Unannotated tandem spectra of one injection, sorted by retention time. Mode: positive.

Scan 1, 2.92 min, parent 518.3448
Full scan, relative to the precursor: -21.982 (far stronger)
86.096 ... 11
104.111 ... 68
136.067 ... 7
184.079 ... 20
186.089 ... 7
192.957 ... 7
457.215 ... 40
459.264 ... 100
499.383 ... 20
518.340 ... 43

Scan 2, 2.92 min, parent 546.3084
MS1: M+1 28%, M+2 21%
86.099 ... 9
104.112 ... 27
182.090 ... 9
184.074 ... 9
202.987 ... 9
227.069 ... 9
262.060 ... 67
285.256 ... 13
459.264 ... 18
546.301 ... 100

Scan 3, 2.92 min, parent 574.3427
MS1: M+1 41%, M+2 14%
81.072 ... 2
86.100 ... 2
95.088 ... 2
104.109 ... 14
182.090 ... 5
262.062 ... 56
313.296 ... 5
546.305 ... 4
556.343 ... 4
574.343 ... 100

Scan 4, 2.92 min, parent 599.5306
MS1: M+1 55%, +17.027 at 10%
119.090 ... 12
123.125 ... 12
203.186 ... 12
262.060 ... 25
313.291 ... 64
343.086 ... 12
361.106 ... 31
362.092 ... 19
574.346 ... 100
599.523 ... 89

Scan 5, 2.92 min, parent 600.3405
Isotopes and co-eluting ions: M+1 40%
44.052 ... 4
86.099 ... 4
262.060 ... 4
266.120 ... 4
313.293 ... 9
314.299 ... 4
344.084 ... 11
362.095 ... 34
524.782 ... 4
600.335 ... 100

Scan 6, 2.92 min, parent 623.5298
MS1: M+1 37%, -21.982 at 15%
79.062 ... 10
95.088 ... 10
105.078 ... 10
239.244 ... 10
313.291 ... 10
339.301 ... 10
362.111 ... 10
600.346 ... 30
600.521 ... 10
623.523 ... 100

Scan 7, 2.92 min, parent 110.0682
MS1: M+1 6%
50.014 ... 2
52.029 ... 7
53.035 ... 1
54.043 ... 25
58.073 ... 13
66.009 ... 2
82.073 ... 100
83.060 ... 1
86.066 ... 2
98.076 ... 1

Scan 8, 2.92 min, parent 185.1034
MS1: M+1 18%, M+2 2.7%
54.043 ... 1
58.072 ... 6
82.073 ... 37
110.069 ... 100

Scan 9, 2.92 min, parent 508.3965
44.051 ... 21
54.041 ... 4
58.072 ... 16
62.061 ... 5
82.072 ... 19
104.109 ... 26
110.070 ... 100
184.085 ... 12
367.337 ... 43
490.351 ... 5

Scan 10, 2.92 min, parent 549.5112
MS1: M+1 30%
57.072 ... 7
69.076 ... 7
71.090 ... 7
81.073 ... 7
83.086 ... 7
95.089 ... 7
123.119 ... 11
239.246 ... 14
367.342 ... 19
549.512 ... 100

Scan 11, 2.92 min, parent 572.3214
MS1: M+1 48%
86.099 ... 11
104.112 ... 15
184.074 ... 8
262.057 ... 45
285.012 ... 8
311.276 ... 8
344.081 ... 11
362.095 ... 19
549.505 ... 25
572.320 ... 100

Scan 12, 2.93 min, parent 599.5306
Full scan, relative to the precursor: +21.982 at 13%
71.087 ... 18
95.086 ... 18
175.160 ... 18
239.240 ... 28
262.051 ... 18
313.291 ... 37
361.104 ... 28
362.100 ... 28
572.314 ... 46
599.523 ... 100

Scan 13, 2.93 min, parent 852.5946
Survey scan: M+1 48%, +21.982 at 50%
72.908 ... 5
187.162 ... 5
203.188 ... 5
214.040 ... 5
254.119 ... 5
257.130 ... 5
270.982 ... 5
575.529 ... 100
599.341 ... 10
599.537 ... 14

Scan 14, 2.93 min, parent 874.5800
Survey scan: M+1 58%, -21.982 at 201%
43.918 ... 25
44.983 ... 25
66.050 ... 25
312.276 ... 50
553.095 ... 50
554.087 ... 75
554.557 ... 50
575.522 ... 100
591.556 ... 50
597.532 ... 75

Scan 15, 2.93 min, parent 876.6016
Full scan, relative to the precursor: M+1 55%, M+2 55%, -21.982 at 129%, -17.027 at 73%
128.057 ... 8
161.056 ... 8
171.208 ... 8
226.986 ... 8
556.081 ... 15
597.515 ... 15
599.533 ... 100
665.174 ... 15
828.526 ... 15
876.598 ... 23

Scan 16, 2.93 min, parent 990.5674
174.801 ... 14
225.887 ... 14
304.922 ... 14
321.095 ... 14
341.014 ... 14
385.293 ... 27
508.295 ... 27
599.513 ... 41
877.039 ... 27
990.565 ... 100

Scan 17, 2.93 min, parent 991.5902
143.825 ... 50
163.208 ... 50
177.197 ... 50
214.903 ... 100
385.299 ... 100
386.304 ... 100
508.314 ... 100
533.089 ... 100
625.243 ... 100
815.142 ... 100

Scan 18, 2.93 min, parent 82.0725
41.025 ... 50
42.033 ... 100
44.036 ... 43
44.970 ... 43
49.079 ... 50
49.972 ... 43
52.032 ... 50
54.049 ... 50
62.020 ... 43
80.036 ... 50

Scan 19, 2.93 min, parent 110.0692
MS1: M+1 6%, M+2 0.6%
52.029 ... 9
53.036 ... 1
54.043 ... 54
58.071 ... 13
82.072 ... 100
100.082 ... 1

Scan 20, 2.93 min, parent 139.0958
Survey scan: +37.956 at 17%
52.032 ... 10
54.044 ... 40
56.038 ... 10
58.073 ... 40
66.036 ... 20
82.071 ... 100
93.047 ... 63
110.079 ... 30
119.036 ... 20
121.044 ... 40

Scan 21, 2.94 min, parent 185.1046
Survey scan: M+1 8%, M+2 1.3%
58.071 ... 4
82.073 ... 39
110.069 ... 100

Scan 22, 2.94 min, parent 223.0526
54.044 ... 2
58.071 ... 10
82.072 ... 21
86.066 ... 1
100.081 ... 1
110.070 ... 100

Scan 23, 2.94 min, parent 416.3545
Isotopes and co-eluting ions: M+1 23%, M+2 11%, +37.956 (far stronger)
43.010 ... 12
55.053 ... 12
57.070 ... 12
71.089 ... 12
83.087 ... 12
85.032 ... 70
86.088 ... 12
129.061 ... 25
173.103 ... 25
416.355 ... 100

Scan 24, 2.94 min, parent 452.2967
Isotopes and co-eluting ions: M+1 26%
44.049 ... 6
57.074 ... 3
62.061 ... 3
69.069 ... 5
81.070 ... 5
83.087 ... 5
135.119 ... 5
216.074 ... 5
237.235 ... 5
311.274 ... 100

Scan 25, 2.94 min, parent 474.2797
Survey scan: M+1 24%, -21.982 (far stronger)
44.050 ... 19
52.912 ... 10
54.988 ... 10
74.028 ... 10
108.058 ... 10
120.967 ... 19
164.015 ... 19
197.114 ... 19
311.269 ... 100
431.231 ... 39

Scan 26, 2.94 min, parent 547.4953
69.071 ... 15
83.087 ... 22
95.085 ... 22
97.106 ... 15
111.124 ... 15
121.106 ... 22
123.120 ... 15
135.116 ... 22
149.137 ... 15
547.494 ... 100

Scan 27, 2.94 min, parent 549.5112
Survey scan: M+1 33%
71.087 ... 6
81.073 ... 7
83.087 ... 6
85.103 ... 7
95.088 ... 6
97.102 ... 6
237.235 ... 6
239.248 ... 6
547.510 ... 7
549.512 ... 100

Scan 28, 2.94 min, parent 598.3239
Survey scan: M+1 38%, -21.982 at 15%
68.000 ... 5
83.073 ... 5
109.102 ... 9
244.988 ... 9
266.106 ... 9
303.025 ... 14
344.089 ... 23
362.100 ... 48
549.512 ... 40
598.322 ... 100

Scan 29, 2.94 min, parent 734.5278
70.057 ... 12
79.026 ... 12
104.088 ... 12
175.098 ... 12
184.083 ... 36
344.081 ... 24
358.999 ... 24
362.100 ... 24
549.508 ... 100
598.329 ... 47

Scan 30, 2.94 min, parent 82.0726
40.022 ... 33
40.962 ... 29
42.051 ... 33
45.050 ... 29
46.937 ... 29
50.974 ... 29
52.032 ... 67
53.936 ... 29
54.044 ... 100
66.013 ... 33

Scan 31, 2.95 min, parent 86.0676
41.040 ... 100
42.038 ... 43
43.021 ... 43
44.014 ... 50
45.061 ... 43
53.044 ... 50
54.039 ... 50
58.077 ... 50
68.061 ... 50
86.069 ... 50

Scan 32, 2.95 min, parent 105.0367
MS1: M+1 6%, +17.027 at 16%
46.041 ... 20
47.035 ... 17
50.019 ... 17
51.024 ... 40
58.067 ... 17
59.067 ... 17
60.067 ... 17
61.086 ... 17
68.950 ... 17
77.037 ... 100

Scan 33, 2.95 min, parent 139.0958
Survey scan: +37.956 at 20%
52.021 ... 4
65.041 ... 4
66.036 ... 20
68.030 ... 4
82.073 ... 8
93.047 ... 100
94.042 ... 4
95.045 ... 4
98.053 ... 4
121.041 ... 82

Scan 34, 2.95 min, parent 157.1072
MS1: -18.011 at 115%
42.028 ... 5
54.985 ... 5
74.933 ... 100
82.053 ... 10
93.049 ... 5
97.042 ... 5
98.982 ... 5
103.057 ... 10
121.047 ... 5
130.071 ... 10

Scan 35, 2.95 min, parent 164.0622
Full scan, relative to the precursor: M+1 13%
42.035 ... 4
68.029 ... 4
69.045 ... 7
74.933 ... 7
92.027 ... 26
96.058 ... 7
119.036 ... 100
121.055 ... 31
147.034 ... 18
164.062 ... 16

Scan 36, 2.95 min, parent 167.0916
54.043 ... 12
67.055 ... 12
77.038 ... 12
82.069 ... 26
94.068 ... 58
110.069 ... 100
119.041 ... 12
121.077 ... 12
122.062 ... 41
150.062 ... 22

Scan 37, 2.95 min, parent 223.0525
54.030 ... 25
56.967 ... 25
65.028 ... 25
67.983 ... 50
98.983 ... 50
110.069 ... 50
120.086 ... 50
148.046 ... 50
149.026 ... 100
179.065 ... 50

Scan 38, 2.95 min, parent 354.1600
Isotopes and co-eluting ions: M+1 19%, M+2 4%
130.067 ... 94
150.062 ... 68
152.074 ... 100
163.092 ... 50
207.086 ... 37
225.093 ... 61
249.110 ... 31
275.122 ... 39
281.136 ... 53
293.133 ... 28

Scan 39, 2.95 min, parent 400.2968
71.090 ... 50
87.059 ... 50
133.067 ... 100
134.060 ... 75
152.071 ... 100
163.095 ... 100
211.214 ... 75
275.129 ... 75
281.146 ... 75
292.162 ... 75

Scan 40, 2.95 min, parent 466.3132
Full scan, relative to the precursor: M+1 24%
44.055 ... 9
62.058 ... 5
86.105 ... 9
104.108 ... 56
155.017 ... 9
184.079 ... 100
325.281 ... 71
389.231 ... 9
448.309 ... 9
466.314 ... 28

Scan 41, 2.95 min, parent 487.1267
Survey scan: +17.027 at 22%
99.060 ... 42
149.075 ... 28
151.053 ... 100
155.033 ... 42
184.079 ... 28
185.045 ... 69
258.073 ... 55
311.080 ... 55
339.068 ... 69
384.091 ... 42

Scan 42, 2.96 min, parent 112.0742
42.034 ... 40
43.030 ... 20
44.013 ... 40
54.035 ... 20
67.031 ... 40
68.015 ... 20
69.043 ... 20
82.050 ... 40
83.063 ... 40
95.026 ... 100

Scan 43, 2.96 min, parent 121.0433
41.040 ... 67
43.055 ... 67
43.923 ... 29
46.993 ... 29
56.044 ... 33
66.035 ... 100
77.039 ... 33
81.052 ... 33
93.051 ... 100
121.047 ... 33

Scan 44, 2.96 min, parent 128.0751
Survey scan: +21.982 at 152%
43.054 ... 20
44.014 ... 20
55.055 ... 40
57.056 ... 20
68.054 ... 20
70.069 ... 100
81.918 ... 20
82.067 ... 40
85.081 ... 20
86.060 ... 80

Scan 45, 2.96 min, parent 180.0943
45.034 ... 36
53.035 ... 14
77.041 ... 36
81.034 ... 14
105.038 ... 100
110.039 ... 14
137.107 ... 14
138.055 ... 14
151.059 ... 14
163.065 ... 14

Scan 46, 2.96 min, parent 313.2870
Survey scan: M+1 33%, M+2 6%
57.072 ... 17
59.976 ... 17
67.054 ... 17
71.088 ... 34
81.035 ... 17
82.061 ... 17
91.057 ... 17
110.060 ... 17
180.091 ... 100
181.098 ... 86

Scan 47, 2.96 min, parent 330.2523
57.071 ... 18
70.029 ... 18
72.082 ... 100
86.099 ... 36
91.053 ... 18
92.059 ... 18
97.078 ... 18
157.075 ... 36
171.158 ... 36
185.175 ... 36

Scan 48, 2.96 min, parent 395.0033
59.064 ... 100
105.886 ... 100
114.871 ... 100
122.067 ... 100
139.050 ... 100
147.057 ... 100
151.190 ... 100
177.075 ... 100
195.093 ... 100
204.962 ... 100

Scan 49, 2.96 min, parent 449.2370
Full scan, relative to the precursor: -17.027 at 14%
52.033 ... 16
70.066 ... 32
74.097 ... 32
86.100 ... 16
136.067 ... 16
170.073 ... 32
224.057 ... 32
263.148 ... 100
408.146 ... 32
449.236 ... 32

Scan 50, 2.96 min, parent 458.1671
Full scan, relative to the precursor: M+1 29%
54.910 ... 50
80.948 ... 50
86.099 ... 100
107.006 ... 50
130.053 ... 50
136.069 ... 100
155.960 ... 50
156.106 ... 50
161.138 ... 100
191.241 ... 50

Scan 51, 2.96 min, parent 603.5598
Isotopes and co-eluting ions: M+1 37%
67.054 ... 9
69.071 ... 9
81.073 ... 9
83.086 ... 9
95.090 ... 9
97.107 ... 9
106.914 ... 9
109.104 ... 18
265.259 ... 28
603.556 ... 100

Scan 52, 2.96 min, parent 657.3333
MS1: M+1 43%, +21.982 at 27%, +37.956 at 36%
99.110 ... 33
138.901 ... 33
154.977 ... 67
216.025 ... 33
245.024 ... 33
255.115 ... 33
335.355 ... 33
461.284 ... 67
504.323 ... 100
603.566 ... 100

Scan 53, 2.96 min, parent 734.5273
57.050 ... 5
68.980 ... 5
87.043 ... 5
95.089 ... 5
174.164 ... 5
186.916 ... 5
210.916 ... 5
219.057 ... 5
267.702 ... 5
549.515 ... 100

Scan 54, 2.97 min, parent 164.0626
67.033 ... 11
68.024 ... 11
69.048 ... 5
92.028 ... 22
94.042 ... 11
96.062 ... 11
119.038 ... 100
121.055 ... 47
147.039 ... 11
164.062 ... 22

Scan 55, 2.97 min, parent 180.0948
41.039 ... 33
45.034 ... 67
56.969 ... 33
68.021 ... 33
77.042 ... 67
88.112 ... 33
93.045 ... 33
105.035 ... 100
137.110 ... 100
162.079 ... 67

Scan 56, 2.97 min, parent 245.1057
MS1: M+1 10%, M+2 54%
42.036 ... 11
68.054 ... 23
70.068 ... 56
85.012 ... 100
86.098 ... 23
102.041 ... 94
102.970 ... 34
116.073 ... 62
142.033 ... 23
156.057 ... 34

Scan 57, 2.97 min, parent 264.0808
56.966 ... 4
67.985 ... 9
84.960 ... 4
87.090 ... 4
98.979 ... 4
101.055 ... 4
152.050 ... 9
179.059 ... 100
180.057 ... 9
233.084 ... 9

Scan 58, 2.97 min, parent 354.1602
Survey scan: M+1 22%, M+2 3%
130.069 ... 85
150.060 ... 100
152.073 ... 98
163.092 ... 35
225.097 ... 67
267.118 ... 26
275.125 ... 38
281.137 ... 56
292.160 ... 19
293.136 ... 23

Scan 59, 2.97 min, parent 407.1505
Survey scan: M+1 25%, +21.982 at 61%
86.098 ... 100
130.066 ... 67
150.058 ... 100
152.081 ... 67
163.094 ... 67
181.102 ... 67
223.057 ... 67
225.093 ... 100
275.123 ... 67
280.124 ... 67

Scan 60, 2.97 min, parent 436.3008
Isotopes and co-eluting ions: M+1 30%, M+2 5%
44.051 ... 100
46.067 ... 25
64.983 ... 25
75.025 ... 25
87.870 ... 25
100.967 ... 25
147.085 ... 25
155.017 ... 50
159.132 ... 25
247.228 ... 25

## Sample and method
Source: Homo sapiens
Acquired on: ABI Sciex 6600 TripleTOF
Material: breast cancer cells
Genotype: YEATS7 knockdown
Strain: MCF-7
Sample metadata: sample source: MCF-7 cell; chromatography: Reversed phase; ACQUITY UPLC BEH Amide (100 x 2.1mm,1.7um)
Project: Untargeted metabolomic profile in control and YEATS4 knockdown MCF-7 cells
